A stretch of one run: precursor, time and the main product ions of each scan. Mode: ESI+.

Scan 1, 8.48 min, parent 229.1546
	229.153:100
	70.065:65
	142.087:28
	58.066:10
	60.081:8
	96.081:7
	114.055:5
	114.091:2
	68.050:2
	59.073:2
	124.075:2

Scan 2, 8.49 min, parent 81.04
	54.034:100
	53.998:33

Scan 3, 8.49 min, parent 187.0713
	86.060:100
	187.072:26
	141.065:25
	95.060:13
	169.060:13
	97.076:12
	96.068:12
	125.071:12
	123.055:9
	146.082:6
	87.044:5
	69.033:4
	62.929:3

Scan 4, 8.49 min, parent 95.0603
	95.060:100
	53.998:54
	54.034:41
	68.050:22

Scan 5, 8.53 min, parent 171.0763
	171.077:100
	96.068:83
	125.071:51
	95.060:39
	97.076:16
	125.108:6
	68.050:6
	81.045:5

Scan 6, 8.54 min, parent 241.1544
	241.153:100
	58.066:30
	84.081:15
	70.065:6
	196.097:5
	171.113:4
	125.108:4
	128.107:3
	98.096:1

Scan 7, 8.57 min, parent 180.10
	56.965:100
	180.102:57
	139.050:43
	116.002:11
	97.991:9
	105.033:9
	133.052:9
	106.029:8
	134.012:4

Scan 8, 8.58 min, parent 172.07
	97.072:100
	126.074:62
	96.068:42
	96.064:31
	95.060:17
	97.066:16
	98.079:16
	125.072:11
	126.110:6
	69.053:5
	68.050:5
	81.045:3
	82.048:3
	98.073:3
	107.950:3

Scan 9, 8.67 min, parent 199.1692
	69.070:100
	111.116:74
	55.054:15
	171.088:9
	53.003:8
	156.065:7
	158.155:6
	158.030:5

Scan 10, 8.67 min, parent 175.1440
	72.081:100
	130.087:47
	70.065:20
	175.145:15

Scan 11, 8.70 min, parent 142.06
	96.064:100
	97.072:28
	95.060:22
	69.053:5
	124.059:4
	97.066:4
	82.029:3
	68.050:3

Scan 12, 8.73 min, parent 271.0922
	139.050:100
	140.035:96
	158.030:13
	122.024:8
	78.034:8
	70.065:7
	94.029:7
	85.029:4
	57.034:4
	133.049:4

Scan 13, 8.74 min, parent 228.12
	114.066:100
	115.069:80
	115.062:15
	86.071:3

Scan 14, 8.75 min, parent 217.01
	193.998:100
	62.929:43
	217.013:17
	122.961:13
	123.982:7
	70.065:5
	112.076:4
	112.051:4

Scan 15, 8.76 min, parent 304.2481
	111.116:100
	69.070:67
	199.168:13
	55.055:11
	53.002:5

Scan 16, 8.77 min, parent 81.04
	54.034:100
	53.998:36

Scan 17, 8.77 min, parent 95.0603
	95.060:100
	53.998:51
	54.034:38
	68.050:28

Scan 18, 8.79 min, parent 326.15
	194.103:100
	124.051:19
	167.055:14
	213.097:8
	212.096:5
	142.061:4

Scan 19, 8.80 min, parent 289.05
	193.998:100
	289.047:61
	62.929:47
	122.961:21
	114.066:16
	123.982:11
	217.014:10
	112.050:7

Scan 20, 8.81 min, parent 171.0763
	171.077:100
	96.068:76
	125.071:43
	95.060:35
	125.108:21
	97.076:17
	68.050:4
	81.045:3
	108.080:2

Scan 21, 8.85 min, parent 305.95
	282.933:100
	193.998:86
	62.929:49
	187.882:35
	122.962:16
	217.017:12
	283.082:10
	56.965:10
	265.071:9
	112.051:9
	123.982:9
	305.947:9
	188.035:5
	206.044:4
	111.117:4
	170.023:3
	210.900:3
	151.977:3

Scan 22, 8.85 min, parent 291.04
	195.997:100
	291.043:62
	64.927:48
	124.959:25
	125.980:12
	219.014:10
	112.051:8

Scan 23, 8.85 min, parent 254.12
	141.065:100
	95.061:32
	96.068:17
	114.067:7

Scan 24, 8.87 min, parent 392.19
	114.067:100
	166.073:99
	167.056:20
	124.051:7
	332.915:5
	142.061:5
	169.824:4
	86.119:3
	100.092:3

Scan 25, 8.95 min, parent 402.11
	193.998:100
	289.047:98
	62.929:37
	122.961:15
	217.014:10
	123.982:8
	112.051:7
	114.067:3

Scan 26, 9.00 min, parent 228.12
	114.066:100
	115.069:82
	115.062:15
	86.071:5

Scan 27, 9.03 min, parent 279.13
	114.066:100
	166.073:62
	167.056:15
	124.050:7
	149.023:4
	115.069:4
	227.124:4
	229.153:4
	141.065:3

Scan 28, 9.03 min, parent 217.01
	193.998:100
	62.929:41
	217.014:17
	122.962:15
	123.982:7
	175.987:4
	112.051:4

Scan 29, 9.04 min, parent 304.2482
	111.116:100
	69.070:73
	199.169:13
	55.054:11
	128.042:9
	127.038:7
	53.002:6

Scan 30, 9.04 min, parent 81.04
	54.034:100
	53.998:31

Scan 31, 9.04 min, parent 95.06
	53.998:100
	95.060:62
	54.034:60
	68.050:6

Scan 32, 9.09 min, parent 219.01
	195.997:100
	64.927:46
	219.013:17
	124.959:15
	125.980:9
	112.050:4

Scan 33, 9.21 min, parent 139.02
	56.965:100
	111.055:13

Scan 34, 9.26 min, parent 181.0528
	69.033:100
	163.042:22
	99.044:21
	145.032:21
	87.026:14
	115.021:14
	56.965:10
	181.052:10
	53.039:9
	81.034:9
	71.049:8
	82.041:8
	133.032:8
	65.039:5
	103.021:5
	85.011:4
	97.028:3

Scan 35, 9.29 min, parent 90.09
	72.081:100
	90.091:49
	70.065:12

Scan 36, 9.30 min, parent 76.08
	58.066:100
	59.073:60

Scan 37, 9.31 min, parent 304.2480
	111.116:100
	69.070:75
	199.168:13
	55.054:10
	128.071:6
	53.003:5
	85.029:3

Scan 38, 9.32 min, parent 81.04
	54.034:100
	53.998:31

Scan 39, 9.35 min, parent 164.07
	100.024:100
	118.035:66
	123.040:13
	141.051:6
	82.014:3
	123.859:3
	76.017:3

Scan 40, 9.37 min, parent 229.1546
	229.153:100
	70.065:67
	142.087:30
	58.065:9
	96.081:6
	60.081:6
	114.055:5
	68.050:3
	124.076:3
	114.091:2
	59.073:2

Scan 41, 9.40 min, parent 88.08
	88.076:100
	70.065:44
	71.049:2

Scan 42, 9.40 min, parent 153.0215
	62.990:100
	107.016:90
	89.024:66
	65.006:30
	107.060:15
	92.050:13
	126.055:8
	80.050:6
	79.875:6

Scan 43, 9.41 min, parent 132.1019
	132.102:100
	58.066:69
	59.073:33

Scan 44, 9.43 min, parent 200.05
	159.028:100
	110.071:11
	69.070:11
	70.073:9
	182.080:9
	112.120:9
	111.117:3
	83.061:3

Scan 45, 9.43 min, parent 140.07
	140.071:100
	96.044:94
	98.984:14
	56.965:4
	68.050:3

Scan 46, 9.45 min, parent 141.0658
	81.045:100
	123.055:92
	95.060:57
	141.065:32
	68.050:8
	96.068:7
	112.087:7
	85.076:5
	99.055:4
	54.034:4

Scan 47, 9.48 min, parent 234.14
	187.883:100
	210.900:53
	62.929:43
	169.871:5
	130.050:5
	84.045:5
	144.993:4

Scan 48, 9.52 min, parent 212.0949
	212.096:100
	58.065:18
	123.011:13
	72.081:11
	90.091:9
	168.068:4
	88.075:4
	59.049:3
	53.002:2
	171.113:1
	70.065:1

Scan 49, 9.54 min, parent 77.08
	59.069:100
	60.077:65
	77.079:31

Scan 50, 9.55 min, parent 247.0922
	247.093:100
	90.055:29
	157.061:19
	97.029:19
	111.055:17
	85.029:16
	115.039:10
	71.013:7
	124.087:6
	69.033:6
	88.039:5
	70.029:4
	114.066:4
	115.069:3
	87.055:2
	133.061:2
	57.034:1
	229.081:1
	86.096:1

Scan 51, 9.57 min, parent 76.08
	58.065:100
	59.073:62

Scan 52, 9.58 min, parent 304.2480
	111.116:100
	69.070:80
	199.168:12
	55.055:12
	53.003:6
	85.029:6

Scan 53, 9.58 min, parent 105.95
	58.066:100
	89.083:11
	88.075:7

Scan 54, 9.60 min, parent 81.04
	54.034:100
	53.998:29

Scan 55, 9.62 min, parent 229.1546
	229.153:100
	70.065:64
	142.087:26
	58.065:8
	96.081:6
	60.081:6
	114.056:3
	124.076:3
	114.091:2
	68.050:2

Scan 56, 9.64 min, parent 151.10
	76.076:100
	58.066:31
	59.073:25

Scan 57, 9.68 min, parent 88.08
	70.065:100
	71.049:3

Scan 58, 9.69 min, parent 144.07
	98.096:100
	70.065:14
	84.081:8
	58.066:5

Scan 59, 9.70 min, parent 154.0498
	154.050:100
	126.055:61
	109.052:40
	80.049:15
	136.039:12
	108.044:10
	53.039:4
	66.934:3
	149.151:2
	86.031:2

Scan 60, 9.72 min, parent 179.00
	119.991:100
	104.968:78
	96.957:44
	90.916:27
	102.952:25
	156.007:22
	114.968:21
	100.937:10
	136.995:7
	58.065:7
	122.978:7
	67.974:5

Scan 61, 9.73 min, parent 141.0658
	81.045:100
	123.055:89
	95.060:49
	141.065:20
	68.050:6
	85.076:4
	54.034:4
	112.087:3

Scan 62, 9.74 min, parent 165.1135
	107.060:100
	124.087:77
	148.087:57
	165.113:42
	101.025:32
	119.036:29
	66.034:28
	83.060:12
	58.065:7
	100.024:7
	145.164:6
	95.060:6
	67.053:5

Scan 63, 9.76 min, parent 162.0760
	126.055:100
	144.065:37
	100.075:31
	162.076:30
	98.060:25
	55.018:15
	70.029:12
	101.023:7
	62.060:6
	116.071:6
	82.065:4
	116.107:4
	73.028:4
	55.055:3

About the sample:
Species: Homo sapiens
Instrument: Q Exactive
Clinical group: resistant hypertension patients
Material: urine
Smoking: ExSmoker
Method: pHILIC, Q Exactive, positive mode MS/MS
Extract: chloroform/methanol/water (1:3:1)
Data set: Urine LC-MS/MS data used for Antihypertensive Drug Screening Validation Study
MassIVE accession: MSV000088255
